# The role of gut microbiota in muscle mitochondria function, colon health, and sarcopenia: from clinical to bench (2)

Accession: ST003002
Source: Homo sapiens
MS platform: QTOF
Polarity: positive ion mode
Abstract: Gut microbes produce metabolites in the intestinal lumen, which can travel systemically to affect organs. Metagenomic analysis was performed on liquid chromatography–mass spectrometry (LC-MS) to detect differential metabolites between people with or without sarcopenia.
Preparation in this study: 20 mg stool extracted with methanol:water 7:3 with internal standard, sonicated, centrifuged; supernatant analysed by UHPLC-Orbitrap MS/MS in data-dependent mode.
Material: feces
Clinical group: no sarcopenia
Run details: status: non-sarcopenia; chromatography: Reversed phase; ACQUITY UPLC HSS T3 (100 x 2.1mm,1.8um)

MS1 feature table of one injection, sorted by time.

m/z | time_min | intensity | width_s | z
53.020 | 2.01 | 5.2e2 | 61 | -
227.102 | 2.01 | 4.0e2 | 4 | -
132.958 | 2.01 | 3.4e2 | 22 | -
160.097 | 2.02 | 9.2e2 | 2 | -
260.128 | 2.02 | 4.9e2 | 28 | -
238.108 | 2.02 | 4.6e2 | 10 | -
257.149 | 2.02 | 3.8e2 | 3 | -
244.132 | 2.02 | 3.7e2 | 10 | -
171.981 | 2.02 | 2.7e2 | 2 | -
182.079 | 2.03 | 1.1e3 | 3 | -
170.997 | 2.03 | 9.3e2 | 4 | -
131.930 | 2.03 | 6.7e2 | 56 | -
113.964 | 2.03 | 6.3e2 | 46 | -
261.144 | 2.03 | 6.1e2 | 3 | -
253.155 | 2.03 | 6.0e2 | 4 | -
309.181 | 2.03 | 5.2e2 | 5 | -
180.063 | 2.03 | 4.5e2 | 5 | -
253.117 | 2.03 | 4.4e2 | 8 | -
328.140 | 2.03 | 4.1e2 | 2 | -
89.060 | 2.03 | 3.9e2 | 2 | -
197.127 | 2.03 | 3.6e2 | 3 | -
207.113 | 2.03 | 3.4e2 | 2 | -
223.108 | 2.03 | 3.2e2 | 3 | -
111.044 | 2.03 | 3.2e2 | 3 | -
118.086 | 2.03 | 3.2e2 | 2 | -
100.944 | 2.03 | 3.0e2 | 9 | -
289.122 | 2.03 | 2.6e2 | 3 | -
243.133 | 2.04 | 4.0e2 | 4 | -
262.144 | 2.04 | 3.9e2 | 13 | -
143.019 | 2.04 | 3.8e2 | 19 | -
216.102 | 2.04 | 3.2e2 | 10 | -
286.130 | 2.04 | 3.1e2 | 3 | -
126.022 | 2.04 | 4.1e2 | 37 | -
94.065 | 2.04 | 4.0e2 | 12 | -
863.333 | 2.04 | 3.5e2 | 4 | -
236.092 | 2.04 | 2.7e2 | 4 | -
222.076 | 2.04 | 2.4e2 | 4 | -
196.097 | 2.05 | 1.1e3 | 4 | -
267.134 | 2.05 | 7.3e2 | 9 | -
242.101 | 2.05 | 6.9e2 | 2 | -
252.124 | 2.05 | 3.7e2 | 3 | -
232.097 | 2.05 | 3.4e2 | 3 | -
391.206 | 2.06 | 9.9e2 | 4 | -
99.980 | 2.06 | 9.8e2 | 59 | -
172.988 | 2.06 | 8.3e2 | 5 | -
235.107 | 2.06 | 6.4e2 | 4 | -
254.102 | 2.06 | 4.6e2 | 19 | -
98.962 | 2.06 | 4.2e2 | 4 | -
193.133 | 2.06 | 4.0e2 | 3 | -
210.112 | 2.06 | 3.6e2 | 4 | -
213.098 | 2.06 | 3.4e2 | 4 | -
440.155 | 2.06 | 3.3e2 | 7 | -
95.049 | 2.06 | 3.0e2 | 5 | -
176.070 | 2.07 | 1.0e3 | 5 | -
250.107 | 2.07 | 8.3e2 | 5 | -
69.995 | 2.07 | 5.6e2 | 67 | -
208.096 | 2.07 | 4.6e2 | 7 | -
276.128 | 2.07 | 3.4e2 | 3 | -
158.937 | 2.07 | 3.3e2 | 8 | -
203.091 | 2.07 | 3.3e2 | 2 | -
81.017 | 2.07 | 3.2e2 | 5 | -
176.989 | 2.08 | 8.2e2 | 17 | -
251.223 | 2.08 | 4.8e2 | 3 | -
302.138 | 2.08 | 4.2e2 | 6 | -
115.952 | 2.08 | 3.9e2 | 13 | -
280.119 | 2.08 | 3.7e2 | 10 | -
290.102 | 2.08 | 3.4e2 | 3 | -
331.950 | 2.08 | 3.1e2 | 10 | -
180.978 | 2.08 | 1.1e3 | 115 | -
71.061 | 2.08 | 8.1e2 | 6 | -
269.186 | 2.08 | 8.1e2 | 4 | -
218.118 | 2.08 | 5.2e2 | 19 | -
282.142 | 2.08 | 3.6e2 | 2 | -
142.954 | 2.08 | 3.2e2 | 7 | -
128.951 | 2.08 | 2.9e2 | 8 | -
360.033 | 2.09 | 7.2e2 | 4 | -
113.017 | 2.09 | 6.9e2 | 5 | -
255.134 | 2.09 | 5.2e2 | 6 | -
262.150 | 2.09 | 3.6e2 | 2 | -
127.956 | 2.09 | 3.0e2 | 4 | -
229.154 | 2.10 | 5.4e2 | 18 | -
409.146 | 2.10 | 5.4e2 | 4 | -
84.081 | 2.10 | 4.8e2 | 12 | -
289.939 | 2.10 | 4.4e2 | 33 | -
138.012 | 2.10 | 3.6e2 | 4 | -
228.102 | 2.10 | 3.2e2 | 3 | -
295.165 | 2.11 | 6.6e2 | 7 | -
153.979 | 2.11 | 4.3e2 | 56 | -
202.122 | 2.11 | 4.1e2 | 12 | -
319.132 | 2.11 | 3.5e2 | 7 | -
272.937 | 2.12 | 4.4e2 | 62 | -
272.126 | 2.12 | 2.9e2 | 8 | -
306.181 | 2.13 | 6.8e2 | 3 | -
194.118 | 2.13 | 5.4e2 | 18 | -
206.082 | 2.13 | 3.6e2 | 2 | -
91.015 | 2.13 | 3.4e2 | 19 | -
240.123 | 2.13 | 3.2e2 | 9 | -
220.133 | 2.13 | 3.1e2 | 4 | -
304.154 | 2.13 | 2.9e2 | 4 | -
159.993 | 2.14 | 3.4e2 | 18 | -
324.153 | 2.14 | 3.4e2 | 3 | -
217.038 | 2.14 | 3.2e2 | 3 | -
285.535 | 2.14 | 2.9e2 | 3 | -
152.107 | 2.15 | 7.2e2 | 5 | -
237.160 | 2.15 | 5.0e2 | 4 | -
181.074 | 2.15 | 4.9e2 | 2 | -
232.173 | 2.15 | 3.5e2 | 6 | -
213.098 | 2.16 | 7.3e2 | 3 | -
127.038 | 2.16 | 4.4e2 | 6 | -
170.129 | 2.16 | 4.2e2 | 3 | -
180.138 | 2.16 | 3.4e2 | 3 | -
136.923 | 2.16 | 3.4e2 | 8 | -
207.118 | 2.16 | 3.2e2 | 2 | -
121.029 | 2.17 | 5.8e2 | 4 | -
261.181 | 2.17 | 2.7e2 | 2 | -
277.154 | 2.18 | 8.2e2 | 6 | -
114.092 | 2.18 | 4.2e2 | 7 | -
200.023 | 2.18 | 3.1e2 | 5 | -
261.129 | 2.18 | 2.3e2 | 5 | -
173.165 | 2.18 | 5.7e2 | 2 | -
294.137 | 2.18 | 3.6e2 | 6 | -
329.150 | 2.18 | 3.2e2 | 2 | -
100.944 | 2.18 | 3.1e2 | 3 | -
182.081 | 2.18 | 3.0e2 | 4 | -
238.071 | 2.19 | 6.5e2 | 6 | -
276.124 | 2.19 | 3.8e2 | 8 | -
158.938 | 2.19 | 3.2e2 | 2 | -
327.157 | 2.19 | 3.1e2 | 3 | -
262.143 | 2.20 | 4.7e2 | 13 | -
289.155 | 2.21 | 5.9e2 | 4 | -
228.102 | 2.21 | 5.8e2 | 7 | -
215.092 | 2.21 | 5.1e2 | 3 | -
194.038 | 2.21 | 5.1e2 | 5 | -
260.055 | 2.21 | 3.2e2 | 5 | -
244.133 | 2.21 | 3.0e2 | 2 | -
111.044 | 2.22 | 9.4e2 | 3 | -
148.112 | 2.22 | 9.1e2 | 3 | -
175.123 | 2.22 | 8.2e2 | 3 | -
306.171 | 2.22 | 6.9e2 | 4 | -
302.139 | 2.22 | 5.9e2 | 17 | -
176.107 | 2.22 | 3.5e2 | 6 | -
128.951 | 2.22 | 3.0e2 | 5 | -
348.176 | 2.23 | 9.9e2 | 4 | 1
277.117 | 2.23 | 7.0e2 | 3 | -
254.150 | 2.23 | 5.2e2 | 2 | -
208.134 | 2.23 | 4.4e2 | 11 | -
225.074 | 2.23 | 4.1e2 | 2 | -
262.108 | 2.23 | 3.6e2 | 6 | -
104.993 | 2.23 | 3.5e2 | 6 | -
223.144 | 2.23 | 3.4e2 | 5 | -
248.092 | 2.23 | 2.4e2 | 4 | -
409.146 | 2.23 | 6.8e2 | 4 | -
111.984 | 2.23 | 5.3e2 | 51 | -
304.126 | 2.23 | 3.3e2 | 2 | -
69.516 | 2.23 | 3.2e2 | 3 | -
258.112 | 2.24 | 1.1e3 | 3 | -
222.087 | 2.24 | 1.0e3 | 4 | -
171.040 | 2.24 | 6.7e2 | 2 | -
112.076 | 2.24 | 3.9e2 | 2 | -
292.155 | 2.24 | 3.8e2 | 2 | -
197.079 | 2.24 | 3.6e2 | 6 | -
283.165 | 2.24 | 3.0e2 | 2 | -
211.107 | 2.25 | 5.5e2 | 3 | -
261.181 | 2.25 | 4.8e2 | 3 | -
331.950 | 2.25 | 2.9e2 | 9 | -
126.092 | 2.26 | 8.1e2 | 3 | -
207.111 | 2.26 | 7.7e2 | 3 | -
165.137 | 2.26 | 4.6e2 | 15 | -
251.139 | 2.27 | 8.3e2 | 4 | -
192.138 | 2.27 | 2.9e2 | 5 | -
236.128 | 2.28 | 3.1e2 | 6 | -
225.100 | 2.28 | 7.7e2 | 3 | -
122.965 | 2.28 | 7.1e2 | 64 | -
276.123 | 2.28 | 3.4e2 | 21 | -
325.175 | 2.29 | 6.4e2 | 4 | -
125.026 | 2.29 | 4.7e2 | 73 | -
447.215 | 2.29 | 3.7e2 | 2 | -
339.095 | 2.29 | 3.5e2 | 4 | -
294.134 | 2.29 | 2.8e2 | 6 | -
253.127 | 2.30 | 5.3e2 | 2 | -
246.112 | 2.30 | 4.9e2 | 18 | -
306.134 | 2.30 | 4.9e2 | 21 | -
182.079 | 2.30 | 4.7e2 | 2 | -
211.100 | 2.30 | 3.3e2 | 3 | -
122.096 | 2.30 | 3.2e2 | 8 | -
158.938 | 2.30 | 2.9e2 | 4 | -
234.112 | 2.30 | 2.6e2 | 2 | -
243.170 | 2.31 | 6.7e2 | 3 | -
283.079 | 2.31 | 6.3e2 | 5 | -
269.113 | 2.31 | 3.1e2 | 5 | -
68.995 | 2.32 | 8.3e2 | 56 | -
265.155 | 2.32 | 5.6e2 | 5 | -
311.161 | 2.32 | 4.6e2 | 4 | -
295.035 | 2.32 | 4.1e2 | 2 | -
181.086 | 2.32 | 3.8e2 | 3 | -
274.145 | 2.32 | 3.6e2 | 20 | -
372.130 | 2.32 | 3.5e2 | 4 | -
200.107 | 2.32 | 3.5e2 | 5 | -
209.079 | 2.32 | 2.5e2 | 8 | -
318.136 | 2.33 | 3.3e2 | 7 | -
279.134 | 2.33 | 3.2e2 | 4 | -
115.952 | 2.33 | 2.8e2 | 3 | -
224.091 | 2.33 | 5.2e2 | 2 | -
94.041 | 2.33 | 4.7e2 | 11 | -
303.135 | 2.33 | 3.1e2 | 5 | -
289.153 | 2.34 | 4.7e2 | 4 | -
191.089 | 2.35 | 1.0e3 | 3 | -
155.039 | 2.35 | 5.7e2 | 4 | -
260.064 | 2.36 | 7.1e2 | 5 | -
150.085 | 2.36 | 4.7e2 | 3 | -
70.066 | 2.36 | 3.7e2 | 17 | -
143.019 | 2.36 | 3.2e2 | 5 | -
151.093 | 2.36 | 2.8e2 | 2 | -
255.113 | 2.37 | 9.2e2 | 5 | -
266.140 | 2.37 | 7.8e2 | 5 | -
285.134 | 2.37 | 5.9e2 | 5 | -
220.132 | 2.37 | 4.5e2 | 8 | -
314.139 | 2.37 | 3.0e2 | 3 | -
89.060 | 2.38 | 8.9e2 | 2 | -
701.281 | 2.38 | 5.3e2 | 9 | -
242.053 | 2.38 | 5.2e2 | 4 | -
181.133 | 2.38 | 3.1e2 | 2 | -
133.086 | 2.38 | 6.4e2 | 2 | -
316.685 | 2.39 | 5.1e2 | 8 | -
279.169 | 2.39 | 4.9e2 | 8 | -
255.084 | 2.39 | 4.6e2 | 2 | -
177.948 | 2.39 | 4.3e2 | 42 | -
254.139 | 2.39 | 3.9e2 | 2 | -
252.124 | 2.39 | 3.6e2 | 3 | -
236.092 | 2.39 | 3.1e2 | 4 | -
132.958 | 2.39 | 2.4e2 | 3 | -
185.012 | 2.40 | 6.6e2 | 2 | -
283.129 | 2.40 | 5.5e2 | 2 | -
269.112 | 2.40 | 4.9e2 | 2 | -
398.139 | 2.41 | 4.0e2 | 3 | -
160.076 | 2.41 | 3.0e2 | 5 | -
332.150 | 2.41 | 2.5e2 | 5 | -
307.679 | 2.42 | 6.5e2 | 7 | -
91.055 | 2.42 | 4.5e2 | 5 | -
155.070 | 2.42 | 3.5e2 | 3 | -
323.169 | 2.42 | 3.2e2 | 2 | -
391.205 | 2.42 | 2.9e2 | 12 | -
194.117 | 2.43 | 5.2e2 | 2 | -
118.065 | 2.43 | 4.8e2 | 2 | -
539.281 | 2.43 | 2.9e2 | 2 | -
304.117 | 2.43 | 2.7e2 | 4 | -
119.073 | 2.43 | 5.0e2 | 2 | -
324.146 | 2.43 | 4.0e2 | 4 | -
104.070 | 2.44 | 7.0e2 | 2 | -
87.044 | 2.44 | 5.1e2 | 6 | -
198.113 | 2.44 | 3.8e2 | 2 | -
216.123 | 2.45 | 6.1e2 | 2 | -
238.165 | 2.45 | 4.2e2 | 5 | -
167.070 | 2.45 | 4.0e2 | 3 | -
213.043 | 2.45 | 3.4e2 | 2 | -
309.036 | 2.46 | 5.9e2 | 2 | -
262.143 | 2.46 | 3.0e2 | 5 | -
142.033 | 2.47 | 5.0e2 | 3 | -
245.059 | 2.48 | 9.1e2 | 3 | -
345.131 | 2.48 | 8.4e2 | 3 | -
232.097 | 2.48 | 5.9e2 | 4 | -
306.134 | 2.48 | 3.5e2 | 6 | -
278.139 | 2.48 | 2.3e2 | 3 | -
227.175 | 2.48 | 7.8e2 | 3 | -
290.141 | 2.48 | 4.1e2 | 16 | -
187.181 | 2.49 | 7.0e2 | 3 | -
288.123 | 2.49 | 4.6e2 | 9 | -
350.233 | 2.49 | 4.4e2 | 2 | -
197.080 | 2.49 | 4.1e2 | 11 | -
81.938 | 2.49 | 3.3e2 | 6 | -
71.953 | 2.49 | 3.3e2 | 14 | -
136.923 | 2.49 | 3.2e2 | 18 | -
97.065 | 2.49 | 3.0e2 | 4 | -
297.144 | 2.49 | 2.9e2 | 2 | -
218.117 | 2.50 | 9.6e2 | 4 | -
172.989 | 2.50 | 5.8e2 | 32 | -
192.138 | 2.50 | 3.7e2 | 7 | -
380.134 | 2.50 | 3.6e2 | 2 | -
277.119 | 2.50 | 3.1e2 | 3 | -
252.123 | 2.50 | 2.4e2 | 5 | -
300.154 | 2.51 | 5.7e2 | 3 | -
413.141 | 2.51 | 5.6e2 | 2 | -
186.149 | 2.51 | 4.4e2 | 2 | -
260.127 | 2.51 | 3.6e2 | 7 | -
386.180 | 2.52 | 3.4e2 | 4 | -
171.101 | 2.52 | 3.2e2 | 3 | -
303.136 | 2.52 | 3.2e2 | 6 | -
84.081 | 2.52 | 3.1e2 | 4 | -
81.070 | 2.53 | 8.2e2 | 5 | -
303.171 | 2.53 | 6.4e2 | 4 | -
232.133 | 2.53 | 6.4e2 | 11 | -
127.075 | 2.53 | 5.6e2 | 18 | -
362.207 | 2.53 | 4.4e2 | 5 | -
196.095 | 2.53 | 3.9e2 | 2 | -
199.095 | 2.54 | 4.6e2 | 50 | -
139.075 | 2.54 | 3.8e2 | 42 | -
130.159 | 2.54 | 2.8e2 | 7 | -
295.165 | 2.55 | 7.8e2 | 4 | -
262.986 | 2.55 | 7.7e2 | 3 | -
239.089 | 2.55 | 3.9e2 | 10 | -
155.070 | 2.55 | 3.3e2 | 7 | -
318.137 | 2.55 | 2.8e2 | 7 | -
296.150 | 2.56 | 5.2e2 | 3 | -
120.080 | 2.56 | 3.2e2 | 5 | -
214.123 | 2.57 | 1.0e3 | 5 | -
257.185 | 2.57 | 4.8e2 | 2 | -
366.131 | 2.57 | 2.8e2 | 2 | -
324.145 | 2.58 | 4.1e2 | 7 | -
200.106 | 2.58 | 3.6e2 | 2 | -
94.041 | 2.58 | 2.9e2 | 6 | -
228.101 | 2.58 | 2.8e2 | 6 | -
151.075 | 2.58 | 7.3e2 | 36 | -
283.078 | 2.58 | 5.9e2 | 4 | -
293.112 | 2.58 | 5.0e2 | 2 | -
176.989 | 2.58 | 3.8e2 | 8 | -
295.118 | 2.58 | 3.6e2 | 3 | -
241.106 | 2.58 | 3.3e2 | 13 | -
111.044 | 2.58 | 3.2e2 | 12 | -
274.106 | 2.58 | 2.9e2 | 6 | -
262.108 | 2.59 | 3.7e2 | 8 | -
190.086 | 2.59 | 3.2e2 | 3 | -
330.135 | 2.59 | 2.5e2 | 5 | -
114.092 | 2.60 | 5.6e2 | 4 | -
218.128 | 2.60 | 3.8e2 | 3 | -
314.181 | 2.61 | 8.4e2 | 3 | -
245.185 | 2.61 | 5.3e2 | 3 | -
297.153 | 2.61 | 5.1e2 | 3 | -
190.123 | 2.61 | 4.4e2 | 3 | -
304.118 | 2.61 | 4.0e2 | 18 | -
350.232 | 2.61 | 3.3e2 | 2 | -
320.144 | 2.62 | 4.2e2 | 2 | -
266.147 | 2.63 | 3.2e2 | 6 | -
243.170 | 2.63 | 8.3e2 | 2 | -
225.121 | 2.63 | 5.0e2 | 2 | -
285.144 | 2.63 | 4.2e2 | 2 | -
443.231 | 2.63 | 3.4e2 | 4 | -
91.055 | 2.63 | 2.9e2 | 2 | -
239.090 | 2.64 | 3.9e2 | 11 | -
159.993 | 2.64 | 3.2e2 | 15 | -
171.101 | 2.64 | 3.2e2 | 8 | -
258.112 | 2.65 | 9.8e2 | 6 | -
320.197 | 2.65 | 9.0e2 | 3 | -
393.174 | 2.65 | 3.3e2 | 3 | -
272.127 | 2.65 | 2.9e2 | 5 | -
338.161 | 2.65 | 2.8e2 | 3 | -
277.155 | 2.66 | 9.8e2 | 3 | -
89.060 | 2.66 | 4.9e2 | 2 | -
138.055 | 2.67 | 5.9e2 | 3 | -
162.055 | 2.67 | 4.2e2 | 2 | -
155.039 | 2.67 | 5.3e2 | 4 | -
107.049 | 2.68 | 1.0e3 | 3 | -
325.175 | 2.68 | 6.5e2 | 5 | -
295.126 | 2.68 | 4.6e2 | 4 | -
293.102 | 2.69 | 5.3e2 | 5 | -
207.101 | 2.69 | 4.9e2 | 3 | -
87.044 | 2.69 | 4.1e2 | 32 | -
265.106 | 2.70 | 6.2e2 | 4 | -
232.133 | 2.70 | 4.6e2 | 7 | -
94.040 | 2.70 | 2.8e2 | 2 | -
309.155 | 2.71 | 5.3e2 | 2 | -
223.142 | 2.72 | 9.0e2 | 3 | -
314.174 | 2.72 | 8.3e2 | 3 | -
145.134 | 2.72 | 4.0e2 | 3 | -
316.154 | 2.72 | 3.1e2 | 2 | -
253.105 | 2.72 | 7.6e2 | 49 | -
229.154 | 2.72 | 6.3e2 | 3 | -
261.125 | 2.72 | 4.0e2 | 2 | -
70.065 | 2.72 | 3.2e2 | 7 | -
178.068 | 2.73 | 2.6e2 | 3 | -
188.107 | 2.74 | 3.6e2 | 4 | -
181.086 | 2.74 | 3.5e2 | 23 | -
179.070 | 2.74 | 3.4e2 | 2 | -
260.128 | 2.74 | 3.2e2 | 4 | -
300.154 | 2.75 | 5.2e2 | 3 | -
216.138 | 2.75 | 4.7e2 | 7 | -
320.196 | 2.75 | 4.3e2 | 3 | -
270.112 | 2.75 | 3.7e2 | 4 | -
264.133 | 2.75 | 3.5e2 | 3 | -
263.140 | 2.75 | 3.2e2 | 6 | -
120.081 | 2.76 | 9.5e2 | 4 | -
340.148 | 2.76 | 7.1e2 | 3 | -
180.102 | 2.76 | 7.1e2 | 3 | -
318.167 | 2.76 | 5.9e2 | 2 | -
85.029 | 2.76 | 5.4e2 | 6 | -
323.207 | 2.76 | 4.1e2 | 2 | -
348.145 | 2.76 | 3.1e2 | 7 | -
111.044 | 2.76 | 2.8e2 | 5 | -
209.079 | 2.77 | 9.2e2 | 5 | -
211.096 | 2.77 | 8.5e2 | 36 | -
97.065 | 2.77 | 4.6e2 | 21 | -
239.126 | 2.77 | 4.5e2 | 6 | -
177.948 | 2.77 | 2.9e2 | 6 | -
268.119 | 2.77 | 1.1e3 | 3 | -
169.086 | 2.77 | 7.4e2 | 35 | -
295.116 | 2.77 | 4.1e2 | 15 | -
229.107 | 2.77 | 3.4e2 | 4 | -
132.102 | 2.77 | 2.9e2 | 3 | -
301.119 | 2.78 | 7.2e2 | 4 | -
213.112 | 2.78 | 6.7e2 | 45 | -
137.060 | 2.78 | 6.2e2 | 10 | -
